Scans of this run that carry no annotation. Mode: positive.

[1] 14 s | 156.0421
| ProductMz | abundance |
| --- | --- |
| 74.097 | 183 |
| 75.100 | 10 |
| 80.948 | 7 |
| 96.922 | 19 |
| 96.968 | 14 |
| 98.919 | 22 |
| 110.071 | 47 |
| 112.052 | 13 |
| 130.063 | 124 |
| 131.066 | 7 |
| 140.143 | 6 |
| 156.042 | 999 |

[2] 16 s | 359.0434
| ProductMz | abundance |
| --- | --- |
| 62.982 | 82 |
| 96.922 | 527 |
| 98.919 | 173 |
| 112.896 | 76 |
| 114.893 | 74 |
| 132.003 | 86 |
| 199.990 | 166 |
| 204.024 | 138 |
| 255.032 | 79 |
| 257.048 | 75 |
| 269.048 | 499 |
| 287.058 | 156 |
| 301.037 | 132 |
| 359.043 | 999 |

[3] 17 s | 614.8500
| ProductMz | abundance |
| --- | --- |
| 80.948 | 621 |
| 82.945 | 229 |
| 96.922 | 501 |
| 98.919 | 178 |
| 112.896 | 347 |
| 114.893 | 172 |
| 164.930 | 157 |
| 198.862 | 164 |
| 207.014 | 161 |
| 254.823 | 131 |
| 256.820 | 153 |
| 403.007 | 999 |
| 460.966 | 330 |
| 462.962 | 171 |

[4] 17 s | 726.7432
| ProductMz | abundance |
| --- | --- |
| 80.948 | 669 |
| 82.945 | 232 |
| 96.922 | 379 |
| 98.919 | 166 |
| 112.896 | 999 |
| 114.893 | 515 |
| 191.040 | 160 |
| 203.052 | 194 |
| 254.827 | 96 |
| 256.824 | 126 |
| 315.079 | 128 |
| 353.037 | 143 |
| 390.998 | 91 |
| 403.007 | 108 |

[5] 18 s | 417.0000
| ProductMz | abundance |
| --- | --- |
| 62.982 | 35 |
| 199.991 | 287 |
| 255.032 | 94 |
| 269.047 | 47 |
| 323.019 | 70 |
| 337.035 | 56 |
| 359.043 | 86 |
| 381.025 | 999 |
| 382.028 | 124 |

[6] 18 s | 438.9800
| ProductMz | abundance |
| --- | --- |
| 62.982 | 33 |
| 80.948 | 112 |
| 199.991 | 43 |
| 381.024 | 144 |
| 403.007 | 999 |
| 404.010 | 117 |

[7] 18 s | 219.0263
| ProductMz | abundance |
| --- | --- |
| 80.948 | 162 |
| 82.945 | 872 |
| 85.028 | 206 |
| 90.976 | 302 |
| 98.919 | 60 |
| 130.050 | 47 |
| 144.102 | 370 |
| 159.052 | 70 |
| 162.050 | 999 |
| 172.952 | 73 |
| 174.022 | 123 |
| 177.061 | 124 |
| 203.053 | 115 |
| 219.027 | 80 |

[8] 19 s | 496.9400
| ProductMz | abundance |
| --- | --- |
| 80.948 | 240 |
| 82.945 | 138 |
| 96.922 | 74 |
| 135.003 | 84 |
| 198.862 | 60 |
| 199.991 | 38 |
| 203.052 | 37 |
| 280.961 | 34 |
| 331.044 | 37 |
| 381.023 | 116 |
| 403.007 | 999 |
| 404.010 | 89 |
| 460.966 | 233 |
| 462.964 | 60 |

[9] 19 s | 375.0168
| ProductMz | abundance |
| --- | --- |
| 80.948 | 426 |
| 82.945 | 64 |
| 135.003 | 139 |
| 140.903 | 19 |
| 154.969 | 28 |
| 196.865 | 50 |
| 198.865 | 18 |
| 205.974 | 14 |
| 212.972 | 26 |
| 215.967 | 16 |
| 280.961 | 28 |
| 285.021 | 93 |
| 303.031 | 75 |
| 375.016 | 999 |

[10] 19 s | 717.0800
| ProductMz | abundance |
| --- | --- |
| 96.922 | 132 |
| 112.897 | 227 |
| 199.991 | 404 |
| 203.079 | 193 |
| 204.024 | 151 |
| 269.047 | 264 |
| 287.064 | 101 |
| 315.079 | 999 |
| 337.067 | 181 |
| 359.043 | 691 |
| 381.025 | 745 |
| 382.028 | 114 |
| 403.007 | 429 |
| 717.079 | 135 |

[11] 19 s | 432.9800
| ProductMz | abundance |
| --- | --- |
| 80.948 | 70 |
| 135.003 | 56 |
| 204.024 | 41 |
| 315.079 | 58 |
| 337.061 | 299 |
| 359.043 | 62 |
| 396.999 | 999 |
| 398.001 | 114 |
| 398.998 | 66 |

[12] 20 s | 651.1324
| ProductMz | abundance |
| --- | --- |
| 269.048 | 60 |
| 315.079 | 999 |
| 316.082 | 125 |
| 359.043 | 463 |
| 360.046 | 59 |

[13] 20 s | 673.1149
| ProductMz | abundance |
| --- | --- |
| 199.990 | 78 |
| 203.077 | 41 |
| 204.024 | 80 |
| 247.065 | 32 |
| 279.055 | 46 |
| 315.079 | 680 |
| 316.082 | 86 |
| 337.061 | 999 |
| 338.064 | 132 |
| 359.044 | 38 |
| 381.025 | 374 |
| 382.028 | 50 |
| 673.115 | 51 |

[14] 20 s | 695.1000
| ProductMz | abundance |
| --- | --- |
| 199.991 | 91 |
| 203.080 | 45 |
| 204.024 | 128 |
| 269.048 | 234 |
| 279.055 | 57 |
| 287.057 | 99 |
| 315.079 | 606 |
| 316.083 | 82 |
| 337.061 | 564 |
| 338.063 | 72 |
| 359.043 | 999 |
| 360.045 | 133 |
| 403.007 | 273 |
| 695.097 | 132 |

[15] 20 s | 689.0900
| ProductMz | abundance |
| --- | --- |
| 182.045 | 35 |
| 257.078 | 34 |
| 315.043 | 40 |
| 315.079 | 947 |
| 316.082 | 115 |
| 331.053 | 53 |
| 337.061 | 117 |
| 352.993 | 39 |
| 353.035 | 999 |
| 354.038 | 131 |
| 355.035 | 79 |
| 396.998 | 331 |
| 398.008 | 35 |
| 689.093 | 35 |

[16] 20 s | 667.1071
| ProductMz | abundance |
| --- | --- |
| 315.078 | 524 |
| 316.082 | 56 |
| 331.053 | 149 |
| 353.041 | 30 |
| 375.015 | 999 |
| 376.018 | 123 |
| 377.016 | 53 |

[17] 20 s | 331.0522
| ProductMz | abundance |
| --- | --- |
| 56.965 | 44 |
| 96.923 | 19 |
| 125.107 | 25 |
| 181.065 | 26 |
| 199.075 | 57 |
| 201.057 | 18 |
| 225.054 | 121 |
| 243.065 | 130 |
| 261.075 | 32 |
| 269.043 | 66 |
| 287.054 | 186 |
| 288.061 | 24 |
| 305.065 | 68 |
| 331.053 | 999 |

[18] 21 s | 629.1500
| ProductMz | abundance |
| --- | --- |
| 203.077 | 31 |
| 204.024 | 64 |
| 279.055 | 38 |
| 315.079 | 140 |
| 337.061 | 999 |
| 338.064 | 134 |

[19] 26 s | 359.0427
| ProductMz | abundance |
| --- | --- |
| 62.982 | 79 |
| 132.003 | 86 |
| 134.020 | 35 |
| 138.052 | 52 |
| 199.991 | 180 |
| 204.024 | 108 |
| 255.032 | 81 |
| 257.048 | 65 |
| 269.048 | 471 |
| 270.050 | 62 |
| 287.058 | 149 |
| 301.037 | 130 |
| 315.058 | 44 |
| 359.043 | 999 |

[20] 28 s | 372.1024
| ProductMz | abundance |
| --- | --- |
| 120.082 | 65 |
| 146.060 | 118 |
| 210.050 | 999 |
| 211.057 | 82 |
| 282.075 | 139 |
| 331.049 | 52 |

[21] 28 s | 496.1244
| ProductMz | abundance |
| --- | --- |
| 199.076 | 36 |
| 210.053 | 104 |
| 225.055 | 178 |
| 243.065 | 168 |
| 261.078 | 36 |
| 269.048 | 96 |
| 287.054 | 471 |
| 305.069 | 150 |
| 331.044 | 999 |
| 332.053 | 106 |
| 349.058 | 44 |
| 381.032 | 51 |

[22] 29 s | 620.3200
| ProductMz | abundance |
| --- | --- |
| 70.066 | 259 |
| 93.932 | 36 |
| 112.087 | 41 |
| 210.053 | 161 |
| 215.139 | 397 |
| 216.146 | 45 |
| 216.168 | 39 |
| 227.114 | 422 |
| 500.283 | 999 |
| 501.294 | 256 |

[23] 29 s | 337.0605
| ProductMz | abundance |
| --- | --- |
| 132.003 | 144 |
| 175.045 | 66 |
| 178.009 | 50 |
| 197.077 | 65 |
| 203.077 | 126 |
| 204.024 | 258 |
| 215.087 | 90 |
| 217.055 | 50 |
| 221.088 | 50 |
| 233.050 | 51 |
| 247.070 | 56 |
| 267.045 | 72 |
| 279.055 | 145 |
| 337.061 | 999 |

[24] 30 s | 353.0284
| ProductMz | abundance |
| --- | --- |
| 96.958 | 105 |
| 123.983 | 34 |
| 134.998 | 64 |
| 165.980 | 39 |
| 183.991 | 36 |
| 197.078 | 44 |
| 215.090 | 96 |
| 251.012 | 95 |
| 265.052 | 96 |
| 267.050 | 135 |
| 309.043 | 118 |
| 311.035 | 156 |
| 337.018 | 45 |
| 353.030 | 999 |

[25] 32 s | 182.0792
| ProductMz | abundance |
| --- | --- |
| 72.937 | 116 |
| 90.948 | 88 |
| 113.964 | 999 |
| 119.050 | 60 |
| 123.044 | 137 |
| 131.974 | 510 |
| 136.076 | 424 |
| 139.087 | 72 |
| 141.959 | 191 |
| 141.979 | 55 |
| 147.046 | 80 |
| 159.969 | 271 |
| 165.054 | 157 |
| 182.079 | 78 |

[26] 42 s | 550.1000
| ProductMz | abundance |
| --- | --- |
| 112.101 | 56 |
| 146.060 | 123 |
| 159.093 | 42 |
| 188.071 | 999 |
| 189.074 | 137 |
| 205.097 | 310 |
| 206.104 | 63 |
| 302.019 | 83 |
| 346.010 | 78 |
| 347.021 | 38 |

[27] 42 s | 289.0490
| ProductMz | abundance |
| --- | --- |
| 56.965 | 71 |
| 84.960 | 55 |
| 174.025 | 55 |
| 192.033 | 95 |
| 206.051 | 37 |
| 215.052 | 47 |
| 217.065 | 143 |
| 235.075 | 104 |
| 243.043 | 66 |
| 261.027 | 44 |
| 261.054 | 999 |
| 262.057 | 156 |
| 279.064 | 373 |
| 280.072 | 48 |

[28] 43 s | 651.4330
| ProductMz | abundance |
| --- | --- |
| 72.945 | 55 |
| 85.019 | 53 |
| 91.926 | 71 |
| 175.062 | 62 |
| 183.797 | 57 |
| 188.073 | 96 |
| 212.937 | 67 |
| 246.095 | 79 |
| 261.054 | 999 |
| 276.278 | 68 |
| 279.069 | 231 |
| 407.974 | 63 |
| 447.133 | 423 |
| 448.144 | 95 |

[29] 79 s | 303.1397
| ProductMz | abundance |
| --- | --- |
| 102.092 | 64 |
| 103.948 | 33 |
| 111.118 | 34 |
| 175.037 | 49 |
| 192.821 | 32 |
| 197.940 | 39 |
| 210.046 | 48 |
| 236.025 | 53 |
| 254.014 | 40 |
| 254.038 | 159 |
| 263.905 | 508 |
| 281.919 | 52 |
| 286.923 | 40 |
| 303.140 | 999 |

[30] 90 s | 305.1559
| ProductMz | abundance |
| --- | --- |
| 84.081 | 11 |
| 194.159 | 13 |
| 240.911 | 12 |
| 263.905 | 105 |
| 265.904 | 10 |
| 281.919 | 19 |
| 305.156 | 999 |

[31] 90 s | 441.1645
| ProductMz | abundance |
| --- | --- |
| 217.078 | 42 |
| 321.121 | 109 |
| 395.158 | 999 |
| 396.163 | 193 |

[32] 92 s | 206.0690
| ProductMz | abundance |
| --- | --- |
| 84.960 | 999 |
| 102.970 | 257 |
| 116.054 | 115 |
| 120.982 | 91 |
| 125.988 | 210 |
| 141.979 | 94 |
| 143.997 | 544 |
| 146.061 | 88 |
| 174.987 | 139 |
| 175.033 | 60 |
| 179.055 | 60 |
| 184.969 | 739 |
| 188.073 | 130 |
| 206.070 | 79 |

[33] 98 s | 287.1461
| ProductMz | abundance |
| --- | --- |
| 54.051 | 31 |
| 86.097 | 67 |
| 90.977 | 265 |
| 211.074 | 47 |
| 237.912 | 66 |
| 240.911 | 58 |
| 263.907 | 77 |
| 287.146 | 999 |

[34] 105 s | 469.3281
| ProductMz | abundance |
| --- | --- |
| 101.060 | 31 |
| 101.859 | 31 |
| 102.091 | 409 |
| 103.089 | 32 |
| 112.076 | 34 |
| 168.138 | 999 |
| 169.143 | 72 |
| 180.931 | 35 |
| 268.791 | 34 |
| 378.011 | 45 |
| 439.798 | 41 |
| 469.334 | 214 |

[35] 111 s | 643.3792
| ProductMz | abundance |
| --- | --- |
| 81.070 | 32 |
| 84.081 | 48 |
| 102.091 | 999 |
| 103.096 | 48 |
| 123.118 | 120 |
| 128.108 | 40 |
| 184.172 | 34 |
| 202.110 | 51 |
| 203.058 | 35 |
| 260.112 | 276 |
| 381.448 | 31 |
| 385.275 | 36 |
| 643.373 | 176 |

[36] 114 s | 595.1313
| ProductMz | abundance |
| --- | --- |
| 169.977 | 32 |
| 229.097 | 33 |
| 317.046 | 999 |
| 318.055 | 133 |
| 319.052 | 42 |
| 435.260 | 32 |
| 485.311 | 153 |
| 486.314 | 38 |
| 540.695 | 34 |

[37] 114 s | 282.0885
| ProductMz | abundance |
| --- | --- |
| 92.049 | 121 |
| 108.044 | 281 |
| 109.048 | 79 |
| 124.087 | 635 |
| 125.091 | 166 |
| 157.015 | 52 |
| 158.006 | 433 |
| 159.010 | 79 |
| 204.044 | 70 |
| 205.047 | 108 |
| 206.039 | 999 |
| 207.043 | 205 |
| 213.113 | 72 |
| 282.089 | 391 |

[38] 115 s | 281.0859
| ProductMz | abundance |
| --- | --- |
| 92.049 | 234 |
| 93.053 | 86 |
| 108.044 | 400 |
| 109.048 | 163 |
| 124.087 | 899 |
| 125.091 | 343 |
| 156.011 | 284 |
| 157.015 | 280 |
| 158.007 | 408 |
| 204.044 | 630 |
| 205.047 | 655 |
| 206.039 | 999 |
| 214.117 | 83 |
| 281.086 | 873 |

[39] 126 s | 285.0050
| ProductMz | abundance |
| --- | --- |
| 117.059 | 141 |
| 123.118 | 69 |
| 143.073 | 186 |
| 202.110 | 34 |
| 222.902 | 37 |
| 224.977 | 69 |
| 225.968 | 999 |
| 226.975 | 106 |
| 239.003 | 63 |
| 252.116 | 56 |
| 266.987 | 62 |
| 267.952 | 40 |
| 267.978 | 966 |
| 268.986 | 156 |

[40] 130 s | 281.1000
| ProductMz | abundance |
| --- | --- |
| 60.081 | 999 |
| 180.021 | 633 |
| 181.024 | 71 |
| 182.018 | 115 |
| 222.031 | 807 |
| 223.035 | 120 |
| 224.028 | 173 |

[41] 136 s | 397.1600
| ProductMz | abundance |
| --- | --- |
| 113.022 | 5 |
| 361.183 | 46 |
| 362.193 | 8 |
| 397.160 | 999 |

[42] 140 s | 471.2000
| ProductMz | abundance |
| --- | --- |
| 108.044 | 23 |
| 113.022 | 8 |
| 156.014 | 7 |
| 156.077 | 31 |
| 183.102 | 5 |
| 218.026 | 6 |
| 254.105 | 5 |
| 311.079 | 28 |
| 353.091 | 15 |
| 435.220 | 55 |
| 436.224 | 10 |
| 471.197 | 999 |

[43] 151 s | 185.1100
| ProductMz | abundance |
| --- | --- |
| 55.935 | 174 |
| 84.960 | 999 |
| 102.970 | 250 |
| 105.935 | 137 |
| 117.980 | 137 |
| 120.981 | 104 |
| 123.945 | 176 |
| 128.952 | 146 |
| 143.999 | 169 |
| 146.961 | 134 |
| 162.007 | 166 |
| 163.005 | 104 |
| 163.940 | 264 |
| 181.951 | 175 |

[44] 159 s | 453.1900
| ProductMz | abundance |
| --- | --- |
| 138.056 | 15 |
| 184.077 | 23 |
| 208.958 | 14 |
| 326.942 | 15 |
| 413.280 | 19 |
| 417.217 | 30 |
| 417.727 | 16 |
| 453.186 | 999 |

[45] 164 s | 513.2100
| ProductMz | abundance |
| --- | --- |
| 200.139 | 23 |
| 353.413 | 24 |
| 477.237 | 51 |
| 513.208 | 999 |

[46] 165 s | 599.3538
| ProductMz | abundance |
| --- | --- |
| 81.071 | 103 |
| 84.081 | 47 |
| 102.091 | 999 |
| 103.095 | 47 |
| 123.118 | 109 |
| 255.114 | 39 |
| 298.164 | 370 |
| 299.169 | 46 |
| 599.362 | 108 |

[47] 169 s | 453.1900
| ProductMz | abundance |
| --- | --- |
| 59.075 | 26 |
| 60.045 | 25 |
| 70.066 | 32 |
| 100.945 | 24 |
| 121.888 | 26 |
| 123.118 | 45 |
| 126.144 | 29 |
| 158.913 | 29 |
| 161.991 | 26 |
| 233.087 | 38 |
| 273.109 | 29 |
| 413.273 | 55 |
| 453.185 | 999 |

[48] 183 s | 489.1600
| ProductMz | abundance |
| --- | --- |
| 102.092 | 32 |
| 109.093 | 20 |
| 122.988 | 22 |
| 202.110 | 35 |
| 307.206 | 25 |
| 345.191 | 31 |
| 430.432 | 20 |
| 452.090 | 20 |
| 489.162 | 999 |

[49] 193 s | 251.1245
| ProductMz | abundance |
| --- | --- |
| 104.108 | 117 |
| 109.065 | 100 |
| 121.063 | 99 |
| 123.042 | 792 |
| 137.061 | 999 |
| 137.072 | 160 |
| 179.070 | 289 |
| 195.103 | 97 |
| 203.941 | 142 |
| 205.136 | 387 |
| 211.929 | 127 |
| 227.958 | 104 |
| 228.956 | 100 |
| 233.120 | 175 |

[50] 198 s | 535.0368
| ProductMz | abundance |
| --- | --- |
| 73.011 | 52 |
| 89.060 | 94 |
| 123.118 | 69 |
| 142.069 | 66 |
| 144.086 | 57 |
| 188.074 | 999 |
| 202.110 | 117 |
| 293.960 | 102 |
| 301.985 | 222 |
| 302.987 | 655 |
| 347.975 | 80 |
| 348.977 | 371 |
| 450.472 | 65 |
| 511.868 | 77 |

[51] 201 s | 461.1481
| ProductMz | abundance |
| --- | --- |
| 112.992 | 47 |
| 131.002 | 93 |
| 149.014 | 50 |
| 225.043 | 54 |
| 285.083 | 31 |
| 303.094 | 48 |
| 341.106 | 301 |
| 342.109 | 79 |
| 397.140 | 36 |
| 415.089 | 36 |
| 415.142 | 999 |
| 416.145 | 296 |
| 417.155 | 45 |

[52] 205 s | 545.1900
| ProductMz | abundance |
| --- | --- |
| 89.060 | 84 |
| 112.057 | 59 |
| 123.118 | 86 |
| 133.087 | 65 |
| 184.076 | 62 |
| 197.083 | 304 |
| 202.109 | 89 |
| 349.302 | 70 |
| 506.722 | 68 |
| 545.190 | 999 |

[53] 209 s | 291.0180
| ProductMz | abundance |
| --- | --- |
| 55.935 | 167 |
| 132.066 | 412 |
| 133.065 | 999 |
| 134.070 | 112 |
| 160.060 | 758 |
| 183.014 | 95 |
| 194.006 | 125 |
| 210.000 | 105 |
| 224.016 | 115 |
| 224.041 | 94 |
| 225.046 | 90 |
| 228.012 | 93 |
| 268.002 | 392 |
| 286.017 | 155 |

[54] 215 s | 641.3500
| ProductMz | abundance |
| --- | --- |
| 57.034 | 49 |
| 75.045 | 44 |
| 81.070 | 42 |
| 99.080 | 250 |
| 135.082 | 497 |
| 173.098 | 121 |
| 191.129 | 31 |
| 209.117 | 999 |
| 210.122 | 99 |
| 283.155 | 46 |
| 430.303 | 43 |
| 448.309 | 55 |

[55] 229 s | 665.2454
| ProductMz | abundance |
| --- | --- |
| 101.024 | 160 |
| 172.078 | 151 |
| 188.070 | 906 |
| 205.100 | 222 |
| 232.087 | 155 |
| 233.092 | 511 |
| 269.091 | 195 |
| 315.101 | 852 |
| 315.138 | 999 |
| 316.104 | 208 |
| 316.143 | 220 |
| 333.107 | 267 |
| 443.143 | 263 |
| 511.201 | 271 |

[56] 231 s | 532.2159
| ProductMz | abundance |
| --- | --- |
| 59.050 | 40 |
| 89.060 | 125 |
| 154.932 | 275 |
| 172.943 | 999 |
| 190.953 | 777 |
| 195.959 | 891 |
| 213.969 | 652 |
| 347.194 | 52 |
| 427.146 | 274 |
| 428.155 | 56 |
| 445.156 | 674 |
| 446.158 | 179 |
| 486.182 | 216 |
| 487.195 | 41 |

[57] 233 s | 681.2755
| ProductMz | abundance |
| --- | --- |
| 63.049 | 49 |
| 152.072 | 278 |
| 299.137 | 999 |
| 300.147 | 353 |
| 301.156 | 75 |
| 429.165 | 400 |

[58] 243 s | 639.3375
| ProductMz | abundance |
| --- | --- |
| 81.070 | 39 |
| 89.060 | 38 |
| 99.045 | 36 |
| 147.118 | 109 |
| 173.134 | 34 |
| 184.075 | 35 |
| 253.195 | 999 |
| 254.198 | 251 |
| 271.205 | 367 |
| 272.212 | 87 |
| 409.280 | 34 |
| 427.286 | 62 |
| 445.300 | 52 |
| 447.239 | 202 |

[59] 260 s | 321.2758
| ProductMz | abundance |
| --- | --- |
| 57.070 | 45 |
| 58.066 | 44 |
| 69.070 | 34 |
| 81.070 | 51 |
| 97.102 | 32 |
| 123.118 | 42 |
| 163.041 | 67 |
| 209.151 | 999 |
| 210.156 | 140 |
| 321.276 | 610 |

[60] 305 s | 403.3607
| ProductMz | abundance |
| --- | --- |
| 85.028 | 34 |
| 184.073 | 39 |
| 283.262 | 999 |
| 284.265 | 468 |
| 285.268 | 66 |
| 403.361 | 153 |

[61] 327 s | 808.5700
| ProductMz | abundance |
| --- | --- |
| 86.096 | 162 |
| 125.000 | 41 |
| 146.982 | 139 |
| 184.073 | 999 |
| 185.077 | 46 |

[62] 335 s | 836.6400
| ProductMz | abundance |
| --- | --- |
| 86.096 | 392 |
| 125.000 | 44 |
| 146.982 | 366 |
| 184.073 | 999 |
| 185.077 | 42 |
| 652.594 | 35 |
| 653.597 | 33 |

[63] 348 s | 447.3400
| ProductMz | abundance |
| --- | --- |
| 57.071 | 38 |
| 69.070 | 43 |
| 81.071 | 38 |
| 83.086 | 36 |
| 85.101 | 34 |
| 95.086 | 79 |
| 97.102 | 42 |
| 165.092 | 45 |
| 369.298 | 999 |

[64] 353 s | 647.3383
| ProductMz | abundance |
| --- | --- |
| 53.896 | 22 |
| 70.007 | 22 |
| 82.066 | 32 |
| 142.940 | 29 |
| 184.073 | 207 |
| 262.257 | 124 |
| 264.272 | 140 |
| 527.401 | 131 |
| 647.339 | 999 |

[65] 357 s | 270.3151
| ProductMz | abundance |
| --- | --- |
| 55.055 | 57 |
| 57.070 | 999 |
| 69.070 | 81 |
| 71.086 | 971 |
| 81.070 | 58 |
| 83.086 | 80 |
| 85.101 | 519 |
| 95.086 | 71 |
| 97.102 | 73 |
| 109.102 | 60 |
| 161.818 | 48 |

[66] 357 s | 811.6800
| ProductMz | abundance |
| --- | --- |
| 86.096 | 125 |
| 125.000 | 50 |
| 184.073 | 999 |
| 185.077 | 41 |
| 264.268 | 174 |
| 265.271 | 62 |

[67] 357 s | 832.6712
| ProductMz | abundance |
| --- | --- |
| 86.096 | 410 |
| 95.086 | 34 |
| 125.001 | 39 |
| 146.982 | 439 |
| 184.073 | 999 |
| 185.079 | 75 |
| 236.237 | 373 |
| 264.268 | 205 |
| 492.487 | 94 |
| 650.594 | 36 |
| 651.465 | 39 |
| 832.667 | 236 |

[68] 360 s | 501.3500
| ProductMz | abundance |
| --- | --- |
| 64.961 | 391 |
| 72.082 | 460 |
| 104.850 | 424 |
| 109.027 | 790 |
| 149.022 | 760 |
| 150.030 | 562 |
| 153.966 | 456 |
| 166.932 | 506 |
| 251.050 | 820 |
| 375.290 | 852 |
| 391.209 | 999 |

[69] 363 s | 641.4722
| ProductMz | abundance |
| --- | --- |
| 325.210 | 33 |
| 361.232 | 999 |
| 362.236 | 197 |
| 641.472 | 197 |

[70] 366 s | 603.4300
| ProductMz | abundance |
| --- | --- |
| 77.969 | 349 |
| 89.970 | 71 |
| 103.984 | 201 |
| 116.992 | 222 |
| 131.010 | 171 |
| 173.057 | 63 |
| 174.065 | 78 |
| 253.122 | 99 |
| 267.133 | 955 |
| 268.141 | 181 |
| 281.153 | 72 |
| 323.199 | 60 |
| 324.203 | 999 |
| 325.207 | 267 |

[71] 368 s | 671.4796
| ProductMz | abundance |
| --- | --- |
| 119.086 | 999 |
| 120.089 | 165 |
| 184.076 | 52 |
| 333.209 | 62 |
| 335.221 | 36 |
| 671.484 | 295 |

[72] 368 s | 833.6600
| ProductMz | abundance |
| --- | --- |
| 57.071 | 34 |
| 67.055 | 45 |
| 71.086 | 44 |
| 81.070 | 36 |
| 86.096 | 786 |
| 87.100 | 32 |
| 93.070 | 39 |
| 95.086 | 43 |
| 146.982 | 999 |
| 184.073 | 451 |
| 650.600 | 86 |
| 651.460 | 52 |
| 651.542 | 92 |
| 652.608 | 95 |

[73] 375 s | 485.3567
| ProductMz | abundance |
| --- | --- |
| 71.086 | 681 |
| 73.029 | 999 |
| 81.966 | 477 |
| 118.087 | 748 |
| 184.993 | 538 |
| 205.088 | 559 |
| 315.183 | 673 |

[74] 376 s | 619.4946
| ProductMz | abundance |
| --- | --- |
| 62.982 | 28 |
| 73.029 | 72 |
| 321.244 | 92 |
| 339.250 | 885 |
| 340.254 | 231 |
| 341.206 | 216 |
| 343.222 | 473 |
| 619.492 | 999 |

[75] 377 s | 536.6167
| ProductMz | abundance |
| --- | --- |
| 57.071 | 56 |
| 71.086 | 42 |
| 264.268 | 87 |
| 282.283 | 67 |
| 441.216 | 167 |
| 497.279 | 999 |
| 536.615 | 638 |

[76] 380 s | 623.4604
| ProductMz | abundance |
| --- | --- |
| 62.982 | 117 |
| 325.217 | 95 |
| 343.222 | 999 |
| 344.226 | 260 |
| 623.466 | 160 |

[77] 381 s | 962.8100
| ProductMz | abundance |
| --- | --- |
| 441.224 | 121 |
| 466.542 | 31 |
| 497.279 | 999 |
| 498.283 | 284 |

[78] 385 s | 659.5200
| ProductMz | abundance |
| --- | --- |
| 74.922 | 60 |
| 184.076 | 402 |
| 195.864 | 63 |
| 423.118 | 73 |
| 480.277 | 80 |
| 659.523 | 999 |

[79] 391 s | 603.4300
| ProductMz | abundance |
| --- | --- |
| 69.070 | 33 |
| 81.070 | 41 |
| 83.086 | 36 |
| 93.070 | 37 |
| 95.086 | 30 |
| 107.086 | 29 |
| 116.993 | 30 |
| 267.137 | 38 |
| 321.247 | 29 |
| 324.207 | 45 |
| 452.079 | 28 |
| 470.152 | 30 |
| 586.602 | 54 |
| 603.431 | 999 |

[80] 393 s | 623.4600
| ProductMz | abundance |
| --- | --- |
| 62.982 | 84 |
| 269.247 | 112 |
| 283.262 | 246 |
| 297.277 | 221 |
| 311.294 | 136 |
| 325.212 | 108 |
| 343.222 | 999 |
| 344.225 | 248 |
| 345.243 | 79 |
| 623.466 | 126 |

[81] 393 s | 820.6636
| ProductMz | abundance |
| --- | --- |
| 85.102 | 32 |
| 86.096 | 233 |
| 146.982 | 233 |
| 184.073 | 669 |
| 185.045 | 36 |
| 203.055 | 42 |
| 283.266 | 43 |
| 345.020 | 27 |
| 385.740 | 28 |
| 498.731 | 28 |
| 553.864 | 29 |
| 640.195 | 28 |
| 706.540 | 29 |
| 820.662 | 999 |

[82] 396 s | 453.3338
| ProductMz | abundance |
| --- | --- |
| 187.036 | 999 |
| 188.040 | 129 |
| 453.334 | 210 |

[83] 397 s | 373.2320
| ProductMz | abundance |
| --- | --- |
| 78.934 | 38 |
| 90.976 | 999 |
| 126.156 | 45 |
| 176.961 | 47 |
| 277.035 | 52 |
| 304.101 | 45 |
| 327.226 | 993 |
| 328.234 | 178 |
| 373.237 | 175 |

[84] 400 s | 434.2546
| ProductMz | abundance |
| --- | --- |
| 87.908 | 35 |
| 90.977 | 155 |
| 95.086 | 36 |
| 158.965 | 81 |
| 162.999 | 166 |
| 165.090 | 84 |
| 165.128 | 39 |
| 166.096 | 156 |
| 166.988 | 38 |
| 167.097 | 54 |
| 167.994 | 849 |
| 360.693 | 49 |
| 414.684 | 48 |
| 434.254 | 999 |

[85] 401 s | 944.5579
| ProductMz | abundance |
| --- | --- |
| 63.918 | 41 |
| 86.096 | 424 |
| 137.818 | 38 |
| 146.982 | 999 |
| 213.883 | 43 |
| 268.852 | 40 |
| 394.936 | 42 |
| 459.257 | 41 |
| 494.576 | 200 |
| 495.578 | 57 |
| 556.829 | 47 |
| 625.526 | 73 |
| 681.540 | 43 |
| 809.616 | 45 |

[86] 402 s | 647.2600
| ProductMz | abundance |
| --- | --- |
| 142.939 | 280 |
| 164.920 | 999 |
| 232.908 | 370 |
| 608.418 | 145 |

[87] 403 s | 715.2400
| ProductMz | abundance |
| --- | --- |
| 142.939 | 227 |
| 164.920 | 999 |
| 232.907 | 410 |
| 300.899 | 95 |

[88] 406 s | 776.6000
| ProductMz | abundance |
| --- | --- |
| 86.097 | 150 |
| 146.983 | 31 |
| 184.073 | 999 |
| 185.078 | 79 |
| 299.833 | 32 |
| 776.592 | 191 |

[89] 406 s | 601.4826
| ProductMz | abundance |
| --- | --- |
| 109.102 | 61 |
| 188.890 | 44 |
| 236.237 | 539 |
| 264.271 | 53 |
| 303.233 | 46 |
| 321.245 | 242 |
| 322.248 | 52 |
| 323.258 | 59 |
| 395.311 | 47 |
| 601.482 | 999 |

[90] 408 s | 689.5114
| ProductMz | abundance |
| --- | --- |
| 123.837 | 23 |
| 146.908 | 28 |
| 164.922 | 28 |
| 184.076 | 108 |
| 215.074 | 26 |
| 251.903 | 24 |
| 325.220 | 42 |
| 350.244 | 30 |
| 553.860 | 30 |
| 689.510 | 999 |

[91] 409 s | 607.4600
| ProductMz | abundance |
| --- | --- |
| 51.988 | 195 |
| 60.045 | 999 |
| 76.009 | 218 |
| 90.977 | 338 |
| 124.932 | 238 |
| 184.075 | 413 |
| 371.802 | 242 |
| 589.465 | 540 |

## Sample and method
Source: Homo sapiens
MS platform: Q Exactive
Preparation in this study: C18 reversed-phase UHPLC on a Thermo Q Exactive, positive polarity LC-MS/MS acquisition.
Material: blood plasma
Method: C18 RP-UHPLC, positive mode, Q Exactive
Study: ONR HumanStudy
